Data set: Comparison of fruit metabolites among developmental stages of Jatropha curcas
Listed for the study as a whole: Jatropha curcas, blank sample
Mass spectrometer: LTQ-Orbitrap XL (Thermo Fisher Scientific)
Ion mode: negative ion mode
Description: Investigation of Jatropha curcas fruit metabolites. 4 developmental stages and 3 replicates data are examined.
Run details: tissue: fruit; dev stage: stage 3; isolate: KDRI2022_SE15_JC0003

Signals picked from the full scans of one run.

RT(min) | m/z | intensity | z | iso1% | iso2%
6.34 | 801.251 | 2.4e5 | 1 | 28 | -
6.34 | 447.135 | 1.6e5 | - | - | -
6.34 | 859.278 | 1.5e5 | - | - | -
6.34 | 301.077 | 1.4e5 | - | - | -
6.34 | 474.146 | 1.3e5 | - | - | -
6.34 | 1153.290 | 1.2e5 | - | - | -
6.34 | 706.241 | 9.2e4 | - | - | -
6.34 | 225.087 | 7.1e4 | - | - | -
6.37 | 225.025 | 7.0e5 | - | - | -
6.37 | 1032.333 | 6.1e5 | - | - | -
6.37 | 549.166 | 5.8e5 | 1 | 26 | -
6.37 | 299.098 | 4.7e5 | 1 | 10 | -
6.37 | 389.129 | 4.2e5 | - | - | -
6.37 | 1123.316 | 2.7e5 | 1 | 31 | -
6.37 | 921.292 | 2.2e5 | 1 | 37 | -
6.37 | 981.312 | 2.2e5 | - | - | -
6.37 | 477.131 | 2.0e5 | - | - | -
6.37 | 593.156 | 1.9e5 | - | - | -
6.37 | 135.033 | 1.8e5 | - | - | -
6.37 | 135.027 | 1.4e5 | - | - | -
6.37 | 343.088 | 1.4e5 | - | - | -
6.37 | 135.034 | 1.3e5 | - | - | -
6.37 | 651.181 | 1.2e5 | - | - | -
6.37 | 903.769 | 1.2e5 | - | - | -
6.37 | 537.166 | 9.6e4 | - | - | -
6.37 | 477.122 | 9.0e4 | - | - | -
6.37 | 356.119 | 8.8e4 | - | - | -
6.40 | 891.282 | 4.7e5 | 1 | 35 | 13
6.40 | 899.280 | 3.5e5 | 2 | 70 | -
6.40 | 1062.319 | 1.9e5 | 1 | 94 | -
6.40 | 1374.448 | 1.3e5 | - | - | -
6.40 | 1416.441 | 1.2e5 | - | - | -
6.40 | 135.026 | 1.1e5 | - | - | -
6.40 | 1493.982 | 8.8e4 | - | - | -
6.40 | 1151.363 | 8.2e4 | - | - | -
6.40 | 1322.420 | 6.6e4 | - | - | -
6.42 | 1412.451 | 7.2e5 | 2 | 102 | -
6.42 | 1242.899 | 2.4e5 | 1 | 25 | -
6.42 | 1071.841 | 2.1e5 | - | - | -
6.42 | 1414.459 | 1.6e5 | - | - | -
6.42 | 1243.402 | 1.2e5 | - | - | -
6.42 | 477.126 | 8.3e4 | - | - | -
6.42 | 387.090 | 8.1e4 | - | - | -
6.42 | 477.173 | 6.7e4 | - | - | -
6.45 | 477.134 | 1.6e5 | - | - | -
6.45 | 341.101 | 1.3e5 | - | - | -
6.45 | 387.134 | 9.6e4 | - | - | -
6.45 | 729.279 | 8.4e4 | - | - | -
6.45 | 387.093 | 7.3e4 | - | - | -
6.48 | 387.105 | 3.4e5 | - | - | -
6.48 | 387.128 | 1.5e5 | - | - | -
6.48 | 1367.955 | 1.1e5 | - | - | -
6.48 | 387.131 | 1.0e5 | - | - | -
6.48 | 729.173 | 7.3e4 | - | - | -
6.50 | 609.188 | 6.2e5 | 1 | 24 | -
6.50 | 404.104 | 4.4e5 | 1 | 12 | -
6.50 | 1403.431 | 1.2e5 | 1 | 44 | -
6.50 | 746.219 | 7.3e4 | - | - | -
6.53 | 683.206 | 6.2e5 | 1 | 21 | -
6.53 | 1413.957 | 3.0e5 | - | - | -
6.53 | 267.072 | 2.9e5 | - | - | -
6.53 | 951.302 | 1.8e5 | 1 | 43 | -
6.53 | 387.124 | 1.7e5 | - | - | -
6.53 | 1416.942 | 1.6e5 | - | - | -
6.53 | 387.099 | 1.4e5 | - | - | -
6.53 | 565.072 | 1.3e5 | - | - | -
6.53 | 729.264 | 1.3e5 | - | - | -
6.53 | 341.093 | 9.5e4 | - | - | -
6.53 | 440.928 | 8.5e4 | - | - | -
6.53 | 359.083 | 6.8e4 | - | - | -
6.53 | 387.073 | 6.7e4 | - | - | -
6.56 | 903.193 | 5.9e5 | 1 | 37 | 64
6.56 | 1061.316 | 5.7e5 | - | - | -
6.56 | 563.146 | 2.8e5 | 1 | 23 | -
6.56 | 221.030 | 2.5e5 | - | - | -
6.56 | 533.135 | 2.5e5 | 1 | 17 | -
6.56 | 1409.910 | 2.1e5 | 2 | 102 | -
6.56 | 1074.327 | 1.7e5 | 2 | 74 | -
6.56 | 531.156 | 1.4e5 | - | - | -
6.56 | 732.207 | 1.3e5 | - | - | -
6.56 | 900.282 | 1.2e5 | - | - | -
6.56 | 1245.383 | 1.2e5 | 2 | 109 | -
6.56 | 1417.443 | 1.1e5 | - | - | -
6.56 | 387.137 | 8.7e4 | - | - | -
6.56 | 1245.312 | 8.5e4 | - | - | -
6.56 | 341.097 | 8.4e4 | - | - | -
6.56 | 1064.317 | 7.5e4 | - | - | -
6.59 | 1032.333 | 6.1e5 | 1 | 53 | -
6.59 | 933.293 | 5.6e5 | 1 | 33 | 11
6.59 | 896.738 | 5.2e5 | 2 | 66 | -
6.59 | 725.681 | 5.0e5 | 2 | 47 | -
6.59 | 1067.795 | 3.9e5 | 2 | 102 | -
6.59 | 439.076 | 3.4e5 | - | - | -
6.59 | 1238.854 | 3.2e5 | 2 | 109 | -
6.59 | 191.020 | 2.4e5 | - | - | -
6.59 | 655.230 | 2.4e5 | - | - | -
6.59 | 813.191 | 2.1e5 | - | - | -
6.59 | 1374.447 | 1.8e5 | 1 | 58 | -
6.59 | 1275.408 | 1.4e5 | 1 | 49 | -
6.59 | 1115.336 | 1.2e5 | 1 | 57 | -
6.59 | 471.075 | 1.1e5 | - | - | -
6.59 | 903.267 | 1.1e5 | - | - | -
6.59 | 692.224 | 1.0e5 | - | - | -
6.59 | 189.040 | 9.7e4 | - | - | -
6.59 | 845.276 | 9.1e4 | - | - | -
6.59 | 1465.433 | 8.7e4 | 1 | 45 | -
6.62 | 549.166 | 7.5e5 | 1 | 19 | -
6.62 | 591.177 | 6.6e5 | 1 | 21 | -
6.62 | 403.109 | 3.7e5 | - | - | -
6.62 | 313.114 | 3.7e5 | - | - | -
6.62 | 327.093 | 2.2e5 | - | - | -
6.62 | 545.219 | 1.6e5 | - | - | -
6.62 | 149.009 | 1.2e5 | - | - | -
6.62 | 882.740 | 1.2e5 | - | - | -
6.62 | 782.206 | 1.2e5 | - | - | -
6.62 | 662.223 | 1.2e5 | - | - | -
6.62 | 1053.798 | 1.1e5 | - | - | -
6.62 | 617.133 | 1.0e5 | - | - | -
6.62 | 604.069 | 1.0e5 | - | - | -
6.62 | 349.091 | 7.6e4 | - | - | -
6.64 | 1217.404 | 3.6e5 | 1 | 48 | 21
6.64 | 847.293 | 2.9e5 | - | - | -
6.64 | 1110.253 | 2.5e5 | 1 | 37 | -
6.64 | 593.156 | 2.1e5 | - | - | -
6.64 | 533.191 | 2.0e5 | 1 | 28 | -
6.64 | 533.148 | 1.9e5 | - | - | -
6.64 | 533.197 | 1.2e5 | - | - | -
6.64 | 881.254 | 1.2e5 | - | - | -
6.64 | 1194.386 | 9.0e4 | - | - | -
6.64 | 518.118 | 8.7e4 | - | - | -
6.64 | 539.138 | 8.4e4 | - | - | -
6.64 | 935.271 | 8.1e4 | - | - | -
6.64 | 977.764 | 7.1e4 | - | - | -
6.67 | 191.051 | 4.6e5 | - | - | -
6.67 | 191.061 | 2.8e5 | - | - | -
6.67 | 412.146 | 2.8e5 | - | - | -
6.67 | 383.131 | 2.4e5 | 1 | 26 | -
6.67 | 383.104 | 2.2e5 | - | - | -
6.67 | 191.050 | 1.6e5 | - | - | -
6.67 | 867.228 | 1.6e5 | - | - | -
6.67 | 1105.306 | 1.5e5 | 1 | 51 | -
6.67 | 1199.391 | 1.1e5 | - | - | -
6.67 | 740.142 | 1.1e5 | - | - | -
6.67 | 1379.454 | 1.0e5 | - | - | -
6.67 | 852.270 | 1.0e5 | - | - | -
6.67 | 191.042 | 9.8e4 | - | - | -
6.67 | 925.243 | 7.7e4 | - | - | -
6.67 | 781.186 | 7.5e4 | - | - | -
6.69 | 763.190 | 5.2e5 | 1 | 26 | -
6.69 | 237.061 | 4.6e5 | - | - | -
6.69 | 1021.382 | 2.6e5 | 1 | 45 | -
6.69 | 533.153 | 2.0e5 | - | - | -
6.69 | 289.023 | 2.0e5 | - | - | -
6.69 | 503.161 | 1.9e5 | - | - | -
6.69 | 369.104 | 1.9e5 | - | - | -
6.69 | 805.451 | 1.7e5 | 1 | 37 | -
6.69 | 631.149 | 1.5e5 | - | - | -
6.69 | 618.085 | 1.5e5 | - | - | -
6.69 | 930.189 | 1.1e5 | - | - | -
6.69 | 578.193 | 1.0e5 | - | - | -
6.69 | 236.077 | 9.8e4 | - | - | -
6.72 | 411.025 | 2.9e5 | - | - | -
6.72 | 481.096 | 2.1e5 | - | - | -
6.72 | 525.112 | 1.8e5 | - | - | -
6.72 | 405.101 | 1.7e5 | - | - | -
6.72 | 112.988 | 1.3e5 | - | - | -
6.72 | 174.041 | 1.0e5 | - | - | -
6.72 | 254.052 | 8.7e4 | - | - | -
6.72 | 127.040 | 8.4e4 | - | - | -
6.72 | 366.104 | 7.1e4 | - | - | -
6.72 | 661.123 | 6.9e4 | - | - | -
6.74 | 297.082 | 5.0e5 | 1 | 12 | -
6.74 | 336.093 | 4.1e5 | - | - | -
6.74 | 163.025 | 2.2e5 | - | - | -
6.74 | 486.146 | 2.0e5 | 1 | 26 | -
6.74 | 1012.334 | 1.9e5 | 1 | 34 | -
6.74 | 413.022 | 1.8e5 | 1 | 21 | 19
6.74 | 409.075 | 1.8e5 | - | - | -
6.74 | 605.156 | 8.6e4 | - | - | -
6.74 | 357.140 | 6.8e4 | - | - | -
6.77 | 540.165 | 7.5e5 | 1 | 23 | -
6.77 | 105.019 | 6.8e5 | - | - | -
6.77 | 520.166 | 6.1e5 | - | - | -
6.77 | 447.135 | 2.7e5 | 1 | 21 | -
6.77 | 508.166 | 2.5e5 | - | - | -
6.77 | 285.082 | 2.4e5 | - | - | -
6.77 | 227.032 | 1.8e5 | - | - | -
6.77 | 144.030 | 1.6e5 | - | - | -
6.77 | 658.219 | 1.5e5 | - | - | -
6.77 | 316.103 | 1.5e5 | - | - | -
6.77 | 319.007 | 1.2e5 | - | - | -
6.77 | 397.098 | 1.2e5 | - | - | -
6.77 | 558.122 | 7.6e4 | - | - | -
6.77 | 832.271 | 7.1e4 | - | - | -
6.79 | 182.046 | 5.1e5 | - | - | -
6.79 | 403.109 | 3.5e5 | 1 | 15 | -
6.79 | 226.035 | 2.8e5 | - | - | -
6.79 | 329.072 | 2.0e5 | - | - | -
6.79 | 362.109 | 1.8e5 | - | - | -
6.79 | 568.151 | 1.8e5 | 1 | 24 | -
6.79 | 761.282 | 1.1e5 | - | - | -
6.79 | 418.098 | 1.0e5 | - | - | -
6.79 | 827.264 | 9.8e4 | - | - | -
6.79 | 406.098 | 9.8e4 | - | - | -
6.79 | 305.009 | 8.7e4 | - | - | -
6.79 | 199.075 | 7.7e4 | - | - | -
6.79 | 879.114 | 6.7e4 | - | - | -
6.82 | 723.218 | 3.4e5 | 1 | 27 | -
6.82 | 524.161 | 2.8e5 | - | - | -
6.82 | 145.014 | 2.8e5 | - | - | -
6.82 | 261.072 | 2.6e5 | - | - | -
6.82 | 1084.182 | 2.0e5 | 1 | 47 | -
6.82 | 1075.318 | 1.7e5 | 1 | 44 | -
6.82 | 675.161 | 1.6e5 | 1 | 24 | -
6.82 | 275.017 | 1.3e5 | - | - | -
6.82 | 485.149 | 1.2e5 | - | - | -
6.82 | 589.161 | 1.1e5 | 1 | 34 | -
6.85 | 615.224 | 2.5e5 | - | - | -
6.85 | 277.033 | 1.7e5 | - | - | -
6.85 | 563.075 | 1.6e5 | 1 | 34 | -
6.85 | 620.019 | 1.4e5 | - | - | -
6.85 | 202.072 | 1.3e5 | - | - | -
6.85 | 471.075 | 1.2e5 | - | - | -
6.85 | 427.001 | 1.0e5 | - | - | -
6.88 | 399.025 | 7.4e5 | 1 | 17 | 64
6.88 | 215.033 | 7.2e5 | - | - | -
6.88 | 259.022 | 6.8e5 | - | - | -
6.88 | 443.014 | 6.1e5 | 1 | 17 | 73
6.88 | 236.023 | 4.9e5 | - | - | -
6.88 | 217.030 | 2.2e5 | - | - | -
6.88 | 261.019 | 1.6e5 | - | - | -
6.88 | 128.959 | 1.5e5 | - | - | -
6.88 | 309.022 | 1.4e5 | - | - | -
6.88 | 425.004 | 1.3e5 | - | - | -
6.88 | 660.397 | 9.5e4 | - | - | -
6.88 | 447.009 | 8.1e4 | - | - | -
6.88 | 321.022 | 8.0e4 | - | - | -
6.88 | 578.138 | 7.1e4 | - | - | -
6.88 | 159.030 | 7.1e4 | - | - | -
6.91 | 401.129 | 7.0e5 | 1 | 14 | -
6.91 | 515.208 | 6.3e5 | 1 | 22 | -
6.91 | 697.210 | 2.6e5 | - | - | -
6.91 | 471.134 | 2.2e5 | 1 | 25 | -
6.91 | 568.070 | 2.1e5 | 1 | 21 | 53
6.91 | 379.135 | 2.1e5 | - | - | -
6.91 | 365.156 | 1.8e5 | - | - | -
6.91 | 257.054 | 1.1e5 | - | - | -
6.91 | 438.097 | 1.1e5 | - | - | -
6.91 | 962.497 | 7.6e4 | 1 | 47 | -
6.91 | 271.070 | 7.3e4 | - | - | -
6.94 | 419.140 | 6.2e5 | - | - | -
6.94 | 299.061 | 3.5e5 | - | - | -
6.94 | 522.202 | 2.7e5 | - | - | -
6.94 | 558.175 | 1.7e5 | - | - | -
6.94 | 440.928 | 1.5e5 | - | - | -
6.94 | 307.043 | 1.3e5 | - | - | -
6.94 | 393.062 | 1.3e5 | - | - | -
6.94 | 438.931 | 1.1e5 | - | - | -
6.94 | 919.314 | 8.9e4 | 1 | 34 | -
6.94 | 446.078 | 7.2e4 | - | - | -
6.94 | 304.112 | 7.1e4 | - | - | -
6.96 | 207.060 | 4.6e5 | - | - | -
6.96 | 875.324 | 3.8e5 | 1 | 31 | -
6.96 | 442.016 | 3.5e5 | - | - | -
6.96 | 659.393 | 2.8e5 | - | - | -
6.96 | 365.120 | 1.7e5 | - | - | -
6.96 | 353.108 | 1.3e5 | - | - | -
6.96 | 251.077 | 1.2e5 | - | - | -
6.96 | 419.103 | 9.8e4 | - | - | -
6.96 | 505.987 | 9.0e4 | - | - | -
6.96 | 1039.392 | 8.7e4 | - | - | -
6.96 | 713.234 | 7.5e4 | - | - | -
6.96 | 162.041 | 7.1e4 | - | - | -
6.96 | 179.050 | 7.0e4 | - | - | -
6.99 | 373.098 | 4.3e5 | - | - | -
6.99 | 220.046 | 3.4e5 | - | - | -
6.99 | 394.107 | 3.1e5 | 1 | 21 | -
6.99 | 1178.428 | 1.8e5 | - | - | -
6.99 | 103.004 | 1.7e5 | - | - | -
6.99 | 1145.684 | 1.4e5 | 1 | 86 | -
6.99 | 781.224 | 1.4e5 | 1 | 53 | -
6.99 | 283.067 | 1.0e5 | - | - | -
6.99 | 865.295 | 9.3e4 | 1 | 38 | -
6.99 | 498.154 | 9.2e4 | - | - | -
6.99 | 311.098 | 8.7e4 | - | - | -
6.99 | 277.023 | 8.2e4 | - | - | -
6.99 | 307.007 | 7.6e4 | - | - | -
6.99 | 698.214 | 7.6e4 | - | - | -
6.99 | 397.075 | 7.4e4 | - | - | -
7.02 | 683.223 | 2.8e5 | - | - | -
7.02 | 181.071 | 2.5e5 | - | - | -
7.02 | 299.098 | 2.1e5 | - | - | -
7.02 | 389.093 | 2.1e5 | - | - | -
7.02 | 163.025 | 2.0e5 | - | - | -
7.02 | 461.150 | 1.7e5 | - | - | -
7.02 | 239.040 | 1.4e5 | - | - | -
7.02 | 295.030 | 9.7e4 | - | - | -
7.02 | 249.061 | 7.3e4 | - | - | -
7.02 | 475.166 | 6.8e4 | - | - | -
7.05 | 111.009 | 5.2e5 | - | - | -
7.05 | 347.025 | 4.1e5 | - | - | -
7.05 | 486.145 | 3.4e5 | - | - | -
7.05 | 228.993 | 3.2e5 | - | - | -
7.05 | 324.093 | 3.1e5 | - | - | -
7.05 | 653.213 | 2.7e5 | - | - | -
7.05 | 142.998 | 2.5e5 | - | - | -
7.05 | 593.156 | 2.3e5 | - | - | -
7.05 | 288.996 | 2.0e5 | - | - | -
7.05 | 515.124 | 2.0e5 | - | - | -
7.05 | 221.030 | 2.0e5 | - | - | -
7.05 | 503.091 | 2.0e5 | - | - | -
7.05 | 660.206 | 1.8e5 | 1 | 19 | -
7.05 | 533.135 | 1.8e5 | - | - | -
7.05 | 852.269 | 1.8e5 | - | - | -
7.05 | 288.987 | 1.6e5 | - | - | -
7.05 | 533.077 | 1.3e5 | - | - | -
7.05 | 368.083 | 1.3e5 | - | - | -
7.05 | 558.139 | 1.2e5 | - | - | -
7.05 | 414.982 | 1.1e5 | - | - | -
7.05 | 353.072 | 1.0e5 | - | - | -
7.05 | 469.167 | 9.2e4 | - | - | -
7.05 | 347.074 | 7.2e4 | - | - | -
7.05 | 354.067 | 7.1e4 | - | - | -
7.05 | 493.139 | 7.0e4 | - | - | -
7.08 | 193.072 | 5.4e5 | - | - | -
7.08 | 721.202 | 5.1e5 | - | - | -
7.08 | 854.127 | 3.4e5 | - | - | -
7.08 | 321.082 | 2.6e5 | - | - | -
7.08 | 239.077 | 2.4e5 | - | - | -
7.08 | 965.260 | 2.3e5 | 1 | 38 | -
7.08 | 385.098 | 2.2e5 | - | - | -
7.08 | 913.265 | 1.9e5 | - | - | -
7.08 | 985.287 | 1.7e5 | - | - | -
7.08 | 429.124 | 1.0e5 | - | - | -
7.08 | 199.073 | 7.8e4 | - | - | -
7.08 | 295.067 | 7.4e4 | - | - | -
7.11 | 173.045 | 6.5e5 | - | - | -
7.11 | 559.150 | 6.5e5 | - | - | -
7.11 | 605.192 | 6.2e5 | - | - | -
7.11 | 480.076 | 5.6e5 | - | - | -
7.11 | 445.119 | 4.1e5 | - | - | -
7.11 | 459.134 | 3.7e5 | - | - | -
7.11 | 835.198 | 3.4e5 | 1 | 30 | -
7.11 | 855.224 | 3.2e5 | - | - | -
7.11 | 739.213 | 3.1e5 | - | - | -
7.11 | 915.245 | 2.3e5 | - | - | -
7.11 | 517.140 | 2.3e5 | - | - | -
7.11 | 232.046 | 1.5e5 | - | - | -
7.11 | 855.260 | 1.3e5 | - | - | -
7.11 | 190.035 | 1.2e5 | - | - | -
7.11 | 500.161 | 1.2e5 | - | - | -
7.11 | 679.192 | 1.2e5 | - | - | -
7.11 | 608.175 | 1.1e5 | - | - | -
7.11 | 695.188 | 1.1e5 | - | - | -
7.11 | 471.098 | 1.1e5 | - | - | -
7.11 | 327.093 | 1.0e5 | - | - | -
7.11 | 457.119 | 8.9e4 | - | - | -
7.11 | 132.992 | 7.3e4 | - | - | -
7.14 | 116.007 | 2.5e5 | - | - | -
7.14 | 799.234 | 2.5e5 | 1 | 18 | -
7.14 | 154.998 | 1.9e5 | - | - | -
7.14 | 275.021 | 1.8e5 | - | - | -
7.14 | 841.244 | 1.6e5 | - | - | -
7.14 | 117.019 | 1.1e5 | - | - | -
7.14 | 431.139 | 1.0e5 | - | - | -
7.14 | 961.286 | 8.1e4 | - | - | -
7.14 | 765.228 | 7.8e4 | - | - | -
7.16 | 133.022 | 1.2e5 | - | - | -
7.16 | 133.004 | 9.0e4 | - | - | -
7.16 | 319.947 | 7.8e4 | - | - | -
7.16 | 423.025 | 7.0e4 | - | - | -
7.16 | 274.025 | 6.9e4 | - | - | -
7.19 | 133.009 | 1.3e5 | - | - | -
7.19 | 133.008 | 1.2e5 | - | - | -
7.19 | 439.003 | 1.1e5 | - | - | -
7.19 | 362.996 | 1.1e5 | - | - | -
7.22 | 963.339 | 6.4e5 | 1 | 43 | 16
7.22 | 188.707 | 6.6e4 | - | - | -
7.25 | 747.409 | 4.9e5 | 1 | 52 | -
7.25 | 464.140 | 1.0e5 | - | - | -
7.25 | 179.052 | 9.7e4 | - | - | -
7.25 | 454.976 | 7.4e4 | - | - | -
7.25 | 233.066 | 7.1e4 | - | - | -
7.28 | 289.017 | 2.9e5 | 1 | 9 | -
7.28 | 290.993 | 1.5e5 | - | - | -
7.28 | 476.968 | 7.4e4 | - | - | -
7.30 | 246.967 | 1.2e5 | - | - | -
7.36 | 230.991 | 1.9e5 | - | - | -
7.36 | 322.077 | 1.3e5 | - | - | -
7.36 | 135.030 | 1.2e5 | - | - | -
7.36 | 225.050 | 8.7e4 | - | - | -
7.39 | 188.056 | 2.8e5 | - | - | -
7.39 | 325.077 | 2.2e5 | - | - | -
7.39 | 225.054 | 1.5e5 | - | - | -
7.39 | 163.025 | 9.5e4 | - | - | -
7.39 | 377.085 | 6.6e4 | - | - | -
7.42 | 225.057 | 2.0e5 | - | - | -
7.42 | 431.103 | 1.7e5 | - | - | -
7.42 | 316.991 | 1.4e5 | - | - | -
7.42 | 540.128 | 9.2e4 | - | - | -
